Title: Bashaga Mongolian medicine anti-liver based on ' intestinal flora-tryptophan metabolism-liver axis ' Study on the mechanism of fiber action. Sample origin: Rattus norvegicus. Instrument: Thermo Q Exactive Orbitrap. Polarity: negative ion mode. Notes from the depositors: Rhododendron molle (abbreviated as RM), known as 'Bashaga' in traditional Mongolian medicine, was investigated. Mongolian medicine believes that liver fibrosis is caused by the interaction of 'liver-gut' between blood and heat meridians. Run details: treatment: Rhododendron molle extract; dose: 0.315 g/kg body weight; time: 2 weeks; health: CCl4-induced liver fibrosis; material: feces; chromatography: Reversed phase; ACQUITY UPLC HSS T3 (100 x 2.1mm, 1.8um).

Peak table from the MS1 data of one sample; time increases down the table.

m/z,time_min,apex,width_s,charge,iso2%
475.343,5.95,2.0e5,30,-,-
361.163,5.95,1.6e5,9,-,-
552.108,5.95,1.5e5,11,-,-
447.228,5.95,1.3e5,9,-,-
477.285,5.95,1.2e5,24,-,-
335.222,5.95,1.0e5,17,-,-
251.201,5.95,8.4e4,13,-,-
357.228,5.95,3.2e4,11,-,-
463.343,5.99,5.7e5,19,1,-
569.179,5.99,4.6e5,9,-,-
552.188,5.99,2.6e5,9,-,-
279.160,5.99,2.4e5,11,-,-
513.343,5.99,2.3e5,17,-,-
542.161,5.99,2.3e5,11,1,-
578.181,5.99,1.8e5,9,-,-
159.877,5.99,1.6e5,32,-,-
386.291,5.99,1.5e5,15,-,-
525.171,5.99,1.3e5,9,-,-
603.187,5.99,1.2e5,11,-,-
226.801,5.99,1.2e5,32,-,-
519.227,5.99,1.1e5,11,-,-
279.796,5.99,9.9e4,13,-,-
531.331,5.99,9.4e4,17,-,-
161.874,5.99,9.3e4,45,-,-
146.960,5.99,8.9e4,82,-,-
542.234,5.99,8.7e4,9,-,-
512.323,5.99,8.6e4,19,-,-
533.204,5.99,8.6e4,9,-,-
441.285,5.99,8.1e4,26,-,-
518.319,5.99,6.5e4,15,-,-
169.886,5.99,6.1e4,15,-,-
389.235,5.99,4.9e4,11,-,-
514.291,5.99,4.0e4,17,-,-
213.916,6.02,3.3e5,19,-,-
149.912,6.02,2.7e5,19,-,-
401.235,6.02,9.2e4,22,-,-
137.023,6.02,8.7e4,80,-,-
349.202,6.02,7.1e4,13,-,-
504.304,6.02,5.3e4,28,-,-
529.316,6.02,5.2e4,15,-,-
509.257,6.02,4.7e4,15,-,-
136.909,6.02,4.4e4,13,-,-
441.265,6.02,4.2e4,11,-,-
320.886,6.02,4.0e4,15,-,-
387.254,6.06,3.8e5,11,1,-
349.238,6.06,2.2e5,11,-,-
443.280,6.06,1.4e5,11,-,-
524.331,6.06,7.8e4,17,-,-
362.875,6.06,5.9e4,17,-,-
425.200,6.06,5.4e4,26,-,-
146.922,6.06,5.0e4,13,-,-
178.915,6.06,4.2e4,11,-,-
409.259,6.06,4.2e4,30,-,-
465.297,6.10,3.8e5,11,1,-
748.387,6.10,3.5e5,9,-,-
759.395,6.10,2.3e5,13,1,-
363.254,6.10,2.3e5,11,-,-
643.322,6.10,1.9e5,11,-,-
553.283,6.10,1.9e5,13,-,-
404.328,6.10,1.4e5,9,-,-
490.353,6.10,1.1e5,6,-,-
426.967,6.10,7.2e4,6,-,-
521.258,6.10,6.5e4,17,-,-
359.226,6.10,5.9e4,13,-,-
383.243,6.10,5.1e4,9,-,-
569.311,6.13,3.5e5,11,-,-
893.614,6.13,3.3e5,6,1,-
469.295,6.13,2.6e5,11,1,-
277.180,6.13,2.4e5,9,-,-
419.291,6.13,2.1e5,9,-,-
449.243,6.13,1.8e5,15,-,-
401.281,6.13,1.7e5,11,-,-
455.268,6.13,1.5e5,9,-,-
554.205,6.13,1.3e5,9,-,-
208.936,6.13,1.1e5,17,-,-
293.212,6.13,9.9e4,6,-,-
393.195,6.13,9.4e4,11,-,-
510.352,6.13,9.2e4,13,-,-
307.856,6.13,5.7e4,13,-,-
537.216,6.17,4.1e5,13,-,-
191.854,6.17,3.8e5,47,-,-
476.263,6.17,3.1e5,13,1,-
145.861,6.17,2.4e5,45,-,-
448.315,6.17,1.6e5,28,-,-
361.205,6.17,1.2e5,17,-,-
500.332,6.17,1.1e5,11,-,-
181.071,6.17,1.0e5,76,-,-
325.165,6.17,7.3e4,9,-,-
158.846,6.17,7.1e4,17,-,-
528.264,6.17,6.9e4,11,-,-
409.172,6.17,6.7e4,11,-,-
190.858,6.17,6.3e4,15,-,-
576.186,6.17,6.1e4,11,-,-
319.191,6.17,5.8e4,13,-,-
281.176,6.17,5.5e4,11,-,-
241.892,6.17,3.6e4,13,-,-
499.325,6.17,3.5e4,26,-,-
421.226,6.17,3.3e4,19,-,-
564.335,6.20,4.2e5,9,1,-
372.166,6.20,2.2e5,9,-,-
